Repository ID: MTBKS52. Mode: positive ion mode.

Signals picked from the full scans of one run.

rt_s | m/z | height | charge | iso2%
963 | 584.551 | 2.9e1 | - | -
963 | 684.596 | 2.4e1 | - | -
963 | 521.411 | 1.0e1 | - | -
963 | 105.955 | 1.0e1 | - | -
964 | 397.271 | 5.6e1 | 1 | -
964 | 593.530 | 4.2e1 | - | -
964 | 633.563 | 3.6e1 | - | -
964 | 182.961 | 3.2e1 | - | -
964 | 570.553 | 2.9e1 | - | -
964 | 597.553 | 2.7e1 | - | -
964 | 629.522 | 2.7e1 | - | -
964 | 643.524 | 2.2e1 | - | -
964 | 250.170 | 1.8e1 | - | -
965 | 574.480 | 4.6e1 | - | -
965 | 588.498 | 4.5e1 | - | -
965 | 534.451 | 3.7e1 | - | -
965 | 560.462 | 3.5e1 | - | -
965 | 718.651 | 2.6e1 | - | -
965 | 713.606 | 1.1e1 | - | -
965 | 722.721 | 8.4e0 | - | -
965 | 650.603 | 5.6e1 | - | -
965 | 607.543 | 5.0e1 | - | -
965 | 644.556 | 4.5e1 | - | -
965 | 573.477 | 1.8e1 | - | -
966 | 184.983 | 5.4e1 | - | -
966 | 621.562 | 4.1e1 | - | -
966 | 623.581 | 3.3e1 | - | -
966 | 692.630 | 3.1e1 | - | -
966 | 698.600 | 1.9e1 | - | -
966 | 442.287 | 1.6e1 | - | -
966 | 100.015 | 1.6e1 | - | -
966 | 550.489 | 5.4e1 | 1 | -
966 | 512.477 | 3.5e1 | - | -
966 | 603.516 | 3.0e1 | - | -
966 | 718.661 | 2.3e1 | - | -
966 | 561.478 | 2.1e1 | - | -
966 | 729.638 | 1.5e1 | - | -
967 | 635.564 | 3.0e1 | - | -
967 | 542.514 | 2.5e1 | - | -
967 | 113.019 | 2.4e1 | - | -
967 | 715.131 | 1.2e1 | - | -
967 | 908.441 | 1.1e1 | - | -
967 | 497.458 | 1.0e1 | - | -
967 | 652.619 | 5.4e1 | - | -
967 | 548.482 | 4.3e1 | - | -
967 | 535.456 | 2.9e1 | - | -
967 | 500.472 | 1.8e1 | - | -
967 | 735.706 | 1.0e1 | - | -
968 | 641.542 | 2.2e1 | - | -
968 | 708.677 | 2.1e1 | - | -
968 | 102.132 | 1.9e1 | - | -
968 | 355.275 | 1.4e1 | - | -
968 | 618.533 | 4.9e1 | - | -
968 | 674.603 | 4.5e1 | - | -
968 | 609.553 | 4.5e1 | - | -
968 | 553.501 | 3.7e1 | - | -
968 | 651.594 | 3.0e1 | - | -
968 | 512.490 | 2.8e1 | - | -
968 | 628.529 | 2.8e1 | - | -
968 | 111.524 | 2.3e1 | - | -
968 | 537.472 | 2.3e1 | - | -
968 | 532.448 | 2.0e1 | - | -
968 | 186.981 | 1.9e1 | - | -
968 | 430.884 | 1.8e1 | - | -
969 | 664.621 | 4.8e1 | 1 | -
969 | 602.518 | 4.1e1 | - | -
969 | 129.989 | 2.6e1 | - | -
969 | 612.587 | 1.9e1 | - | -
969 | 678.624 | 4.1e1 | - | -
969 | 623.570 | 3.7e1 | - | -
969 | 146.982 | 3.4e1 | - | -
969 | 642.538 | 3.1e1 | - | -
969 | 273.158 | 2.9e1 | - | -
969 | 528.507 | 2.6e1 | - | -
969 | 515.316 | 1.4e1 | - | -
969 | 115.968 | 1.3e1 | - | -
970 | 614.505 | 3.4e1 | - | -
970 | 508.442 | 2.6e1 | - | -
970 | 506.437 | 2.1e1 | - | -
970 | 907.442 | 2.0e1 | - | -
970 | 186.974 | 1.7e1 | - | -
970 | 422.328 | 1.4e1 | - | -
970 | 469.892 | 1.2e1 | - | -
970 | 603.506 | 2.9e1 | - | -
970 | 466.382 | 1.3e1 | - | -
971 | 672.584 | 3.0e1 | - | -
971 | 700.616 | 2.8e1 | - | -
971 | 643.538 | 2.6e1 | - | -
971 | 665.635 | 2.2e1 | - | -
971 | 513.477 | 1.7e1 | - | -
971 | 464.382 | 1.1e1 | - | -
971 | 226.951 | 4.8e1 | - | -
971 | 540.502 | 4.6e1 | - | -
971 | 556.537 | 3.9e1 | - | -
971 | 633.546 | 3.2e1 | - | -
971 | 520.437 | 2.9e1 | - | -
971 | 656.539 | 2.7e1 | - | -
971 | 145.960 | 2.1e1 | - | -
971 | 567.319 | 1.4e1 | - | -
972 | 567.521 | 4.1e1 | - | -
972 | 688.604 | 3.5e1 | - | -
972 | 143.960 | 3.3e1 | - | -
972 | 265.955 | 3.1e1 | - | -
972 | 587.471 | 2.7e1 | - | -
972 | 671.571 | 2.5e1 | - | -
972 | 482.434 | 2.1e1 | - | -
972 | 112.522 | 1.3e1 | - | -
972 | 595.550 | 4.7e1 | - | -
972 | 593.537 | 4.2e1 | - | -
972 | 652.598 | 4.2e1 | - | -
972 | 649.579 | 3.4e1 | - | -
972 | 886.482 | 2.2e1 | - | -
972 | 709.662 | 2.0e1 | - | -
972 | 399.283 | 1.9e1 | - | -
972 | 519.427 | 1.2e1 | - | -
972 | 472.456 | 1.2e1 | - | -
973 | 658.577 | 3.9e1 | - | -
973 | 645.569 | 3.4e1 | - | -
973 | 565.498 | 3.2e1 | - | -
973 | 397.270 | 2.8e1 | - | -
973 | 683.569 | 2.5e1 | - | -
973 | 719.649 | 1.4e1 | - | -
973 | 650.593 | 5.5e1 | - | -
973 | 652.611 | 4.6e1 | - | -
973 | 591.523 | 3.5e1 | - | -
973 | 589.504 | 3.2e1 | - | -
973 | 586.488 | 2.9e1 | - | -
973 | 140.996 | 2.8e1 | - | -
973 | 617.536 | 2.8e1 | - | -
973 | 105.961 | 9.2e0 | - | -
974 | 496.450 | 2.5e1 | - | -
974 | 716.626 | 2.4e1 | - | -
974 | 427.271 | 2.4e1 | - | -
974 | 310.300 | 1.8e1 | - | -
974 | 304.956 | 1.2e1 | - | -
974 | 602.524 | 4.5e1 | - | -
974 | 522.459 | 3.8e1 | - | -
974 | 714.624 | 2.6e1 | - | -
974 | 728.627 | 2.3e1 | - | -
974 | 485.315 | 1.8e1 | - | -
975 | 662.596 | 5.3e1 | - | -
975 | 536.480 | 4.3e1 | - | -
975 | 510.459 | 3.3e1 | - | -
975 | 585.409 | 2.2e1 | - | -
975 | 430.879 | 1.8e1 | - | -
975 | 515.314 | 1.6e1 | - | -
975 | 469.882 | 1.5e1 | - | -
975 | 543.417 | 1.0e1 | - | -
975 | 649.593 | 3.0e1 | - | -
975 | 520.445 | 2.9e1 | - | -
975 | 569.537 | 2.8e1 | - | -
975 | 546.458 | 2.8e1 | - | -
975 | 102.134 | 2.6e1 | - | -
975 | 129.993 | 2.4e1 | - | -
975 | 575.493 | 2.3e1 | - | -
976 | 666.623 | 4.2e1 | - | -
976 | 661.585 | 3.2e1 | - | -
976 | 577.503 | 3.2e1 | - | -
976 | 908.452 | 2.8e1 | - | -
976 | 561.480 | 2.2e1 | - | -
976 | 524.478 | 4.7e1 | - | -
976 | 628.518 | 3.4e1 | - | -
976 | 273.153 | 3.4e1 | - | -
976 | 671.564 | 2.5e1 | - | -
976 | 523.468 | 1.9e1 | - | -
977 | 583.555 | 3.0e1 | - | -
977 | 700.608 | 2.8e1 | - | -
977 | 103.960 | 2.3e1 | - | -
977 | 419.280 | 1.4e1 | - | -
977 | 617.523 | 4.0e1 | - | -
977 | 603.514 | 3.5e1 | - | -
977 | 534.461 | 3.3e1 | - | -
977 | 563.490 | 3.3e1 | - | -
977 | 482.433 | 2.4e1 | - | -
977 | 746.591 | 1.6e1 | - | -
977 | 105.956 | 1.1e1 | - | -
978 | 662.610 | 5.1e1 | - | -
978 | 664.607 | 4.6e1 | - | -
978 | 609.546 | 3.8e1 | - | -
978 | 591.514 | 3.7e1 | - | -
978 | 143.964 | 3.4e1 | - | -
978 | 601.486 | 3.0e1 | - | -
978 | 716.638 | 2.8e1 | - | -
978 | 399.290 | 1.6e1 | - | -
978 | 105.964 | 1.2e1 | - | -
978 | 197.972 | 1.2e1 | - | -
978 | 885.476 | 5.0e1 | - | -
978 | 441.279 | 4.7e1 | - | -
978 | 674.601 | 4.2e1 | - | -
978 | 526.498 | 4.2e1 | - | -
978 | 588.499 | 3.9e1 | - | -
978 | 631.537 | 3.4e1 | - | -
978 | 103.964 | 2.7e1 | - | -
978 | 215.121 | 2.6e1 | - | -
978 | 430.890 | 2.1e1 | - | -
979 | 619.535 | 3.4e1 | - | -
979 | 537.482 | 3.0e1 | - | -
979 | 498.466 | 2.8e1 | - | -
979 | 542.514 | 2.5e1 | - | -
979 | 524.469 | 4.9e1 | - | -
979 | 602.512 | 4.8e1 | - | -
979 | 674.594 | 4.3e1 | - | -
979 | 658.564 | 4.1e1 | - | -
979 | 678.616 | 3.9e1 | - | -
979 | 589.490 | 3.4e1 | - | -
979 | 684.585 | 2.5e1 | - | -
979 | 597.569 | 2.2e1 | - | -
979 | 587.489 | 2.0e1 | - | -
979 | 519.421 | 1.2e1 | - | -
980 | 660.571 | 5.4e1 | - | -
980 | 907.450 | 3.9e1 | - | -
980 | 625.560 | 3.3e1 | - | -
980 | 522.458 | 3.2e1 | - | -
980 | 693.665 | 2.3e1 | - | -
980 | 544.450 | 1.9e1 | - | -
980 | 697.567 | 1.6e1 | - | -
980 | 529.331 | 1.4e1 | - | -
980 | 391.274 | 1.2e1 | - | -
980 | 672.580 | 3.5e1 | - | -
980 | 702.640 | 2.9e1 | - | -
980 | 549.468 | 2.4e1 | - | -
980 | 182.962 | 2.1e1 | - | -
981 | 638.604 | 5.3e1 | - | -
981 | 635.568 | 3.8e1 | - | -
981 | 589.501 | 2.7e1 | - | -
981 | 450.360 | 1.1e1 | - | -
981 | 550.488 | 5.6e1 | - | -
981 | 616.530 | 5.1e1 | - | -
981 | 651.580 | 3.5e1 | - | -
981 | 443.301 | 1.9e1 | - | -
981 | 731.635 | 1.4e1 | - | -
981 | 102.080 | 1.2e1 | - | -
981 | 112.519 | 1.0e1 | - | -
982 | 605.529 | 4.8e1 | - | -
982 | 522.464 | 2.9e1 | - | -
982 | 586.476 | 2.7e1 | - | -
982 | 621.376 | 2.2e1 | - | -
982 | 136.023 | 1.3e1 | - | -
982 | 582.550 | 5.5e1 | - | -
982 | 660.587 | 5.3e1 | - | -
982 | 579.519 | 4.6e1 | - | -
982 | 652.618 | 4.1e1 | - | -
982 | 524.481 | 3.8e1 | - | -
982 | 583.538 | 3.0e1 | - | -
982 | 111.523 | 2.5e1 | - | -
983 | 577.504 | 4.1e1 | - | -
983 | 567.527 | 3.3e1 | - | -
983 | 656.565 | 3.1e1 | - | -
983 | 338.320 | 2.4e1 | - | -
983 | 537.464 | 2.4e1 | - | -
983 | 599.573 | 1.4e1 | - | -
983 | 662.596 | 5.6e1 | - | -
983 | 676.608 | 4.9e1 | - | -
983 | 886.476 | 3.4e1 | - | -
983 | 631.531 | 3.3e1 | - | -
983 | 129.991 | 3.1e1 | - | -
983 | 575.482 | 2.9e1 | - | -
983 | 670.580 | 2.5e1 | - | -
983 | 301.132 | 1.6e1 | - | -
984 | 658.574 | 4.8e1 | - | -
984 | 664.620 | 4.4e1 | - | -
984 | 534.455 | 3.6e1 | - | -
984 | 595.532 | 3.4e1 | - | -
984 | 643.525 | 2.9e1 | - | -
984 | 673.585 | 2.3e1 | - | -
984 | 509.437 | 2.0e1 | - | -
984 | 102.097 | 2.0e1 | - | -
984 | 573.449 | 1.7e1 | - | -
984 | 470.439 | 1.3e1 | - | -
984 | 686.593 | 3.5e1 | - | -
984 | 100.514 | 3.0e1 | - | -
984 | 628.512 | 2.9e1 | - | -
984 | 112.092 | 2.0e1 | - | -
984 | 485.317 | 1.8e1 | - | -
984 | 492.419 | 1.4e1 | - | -
984 | 113.020 | 1.1e1 | - | -
984 | 157.080 | 9.1e0 | - | -
985 | 524.473 | 4.6e1 | - | -
985 | 430.885 | 2.1e1 | - | -
985 | 711.570 | 1.6e1 | - | -
985 | 630.542 | 5.2e1 | - | -
985 | 538.494 | 5.0e1 | - | -
985 | 700.608 | 2.8e1 | - | -
985 | 598.580 | 2.6e1 | - | -
985 | 304.961 | 2.5e1 | - | -
985 | 471.300 | 2.4e1 | - | -
985 | 667.543 | 1.8e1 | - | -
985 | 667.648 | 1.6e1 | - | -
985 | 654.520 | 1.6e1 | - | -
986 | 574.484 | 4.3e1 | - | -
986 | 595.543 | 3.7e1 | - | -
986 | 699.590 | 2.0e1 | - | -
986 | 362.904 | 1.9e1 | - | -
986 | 257.127 | 1.5e1 | - | -
986 | 562.481 | 4.9e1 | - | -
986 | 633.563 | 3.7e1 | - | -
986 | 539.484 | 2.9e1 | - | -
986 | 653.613 | 2.5e1 | - | -
987 | 522.459 | 2.7e1 | - | -
987 | 338.323 | 2.5e1 | - | -
987 | 569.805 | 1.2e1 | - | -
987 | 528.495 | 1.8e1 | - | -
987 | 326.859 | 1.1e1 | - | -
988 | 548.484 | 3.8e1 | - | -
988 | 139.987 | 3.0e1 | - | -
988 | 526.490 | 2.9e1 | - | -
988 | 217.101 | 2.3e1 | - | -
988 | 443.310 | 1.8e1 | - | -
988 | 557.541 | 1.2e1 | - | -
988 | 601.482 | 2.5e1 | - | -
988 | 701.584 | 2.4e1 | - | -
988 | 559.453 | 1.8e1 | - | -
988 | 639.491 | 1.2e1 | - | -
989 | 652.615 | 4.6e1 | - | -
989 | 532.433 | 2.3e1 | - | -
989 | 170.098 | 1.1e1 | - | -
989 | 565.511 | 3.9e1 | - | -
989 | 611.577 | 3.1e1 | - | -
989 | 718.652 | 3.0e1 | - | -
989 | 589.504 | 2.8e1 | - | -
989 | 236.983 | 1.3e1 | - | -
989 | 595.421 | 1.3e1 | - | -
989 | 531.332 | 1.1e1 | - | -
989 | 557.413 | 1.0e1 | - | -
990 | 609.560 | 4.2e1 | - | -
990 | 635.563 | 5.0e1 | - | -
990 | 586.466 | 2.7e1 | - | -
990 | 714.614 | 2.5e1 | - | -
990 | 537.868 | 1.3e1 | - | -
990 | 1199.649 | 9.1e0 | - | -
991 | 590.512 | 5.5e1 | - | -
991 | 603.507 | 3.2e1 | - | -
991 | 641.531 | 2.8e1 | - | -
991 | 621.406 | 2.7e1 | - | -
991 | 626.612 | 2.4e1 | - | -
991 | 186.149 | 1.8e1 | - | -
991 | 182.961 | 1.2e1 | - | -
991 | 616.528 | 5.3e1 | - | -
991 | 630.543 | 4.6e1 | - | -
991 | 553.505 | 3.6e1 | - | -
991 | 628.527 | 3.2e1 | - | -
991 | 512.480 | 3.0e1 | - | -
991 | 508.460 | 2.7e1 | - | -
992 | 576.505 | 5.0e1 | - | -
992 | 548.473 | 3.9e1 | - | -
992 | 644.553 | 3.9e1 | - | -
992 | 577.501 | 3.9e1 | - | -
992 | 813.448 | 3.8e1 | - | -
992 | 635.576 | 3.7e1 | - | -
992 | 524.477 | 3.6e1 | - | -
992 | 583.560 | 2.7e1 | - | -
992 | 653.491 | 2.3e1 | - | -
992 | 727.544 | 1.2e1 | - | -
992 | 505.392 | 1.1e1 | - | -
992 | 659.567 | 3.2e1 | - | -
992 | 304.964 | 3.0e1 | - | -
992 | 563.485 | 2.8e1 | - | -
992 | 696.615 | 2.8e1 | - | -
992 | 716.650 | 2.1e1 | - | -
992 | 561.471 | 2.1e1 | - | -
992 | 401.914 | 1.5e1 | - | -
993 | 536.478 | 5.1e1 | - | -
993 | 607.545 | 4.4e1 | - | -
993 | 510.457 | 3.7e1 | - | -
993 | 542.519 | 2.1e1 | - | -
993 | 674.597 | 4.7e1 | 1 | -
993 | 562.490 | 4.0e1 | - | -
993 | 229.136 | 4.0e1 | - | -
993 | 670.563 | 3.1e1 | - | -
993 | 560.469 | 2.8e1 | - | -
993 | 545.438 | 2.1e1 | - | -
993 | 726.588 | 1.7e1 | - | -
993 | 143.957 | 1.6e1 | - | -
994 | 728.593 | 3.1e1 | - | -
994 | 684.588 | 2.6e1 | - | -
994 | 112.091 | 2.0e1 | - | -
994 | 530.426 | 1.4e1 | - | -
994 | 579.510 | 4.1e1 | - | -
994 | 524.469 | 3.5e1 | - | -
994 | 599.489 | 2.5e1 | - | -
994 | 585.466 | 2.0e1 | - | -
994 | 103.963 | 1.7e1 | - | -
994 | 324.308 | 1.7e1 | - | -
994 | 544.427 | 1.6e1 | - | -
994 | 315.160 | 1.0e1 | - | -
995 | 574.485 | 4.1e1 | - | -
995 | 690.625 | 4.0e1 | - | -
995 | 536.467 | 3.6e1 | - | -
995 | 649.598 | 2.9e1 | - | -
995 | 443.302 | 2.3e1 | - | -
995 | 581.537 | 3.8e1 | - | -
995 | 723.631 | 1.6e1 | - | -
995 | 571.426 | 1.1e1 | - | -
995 | 105.958 | 1.0e1 | - | -
996 | 704.630 | 3.5e1 | - | -
996 | 560.461 | 3.4e1 | - | -
996 | 146.977 | 3.2e1 | - | -
996 | 575.483 | 2.8e1 | - | -
996 | 301.137 | 1.7e1 | - | -
996 | 136.028 | 1.1e1 | - | -
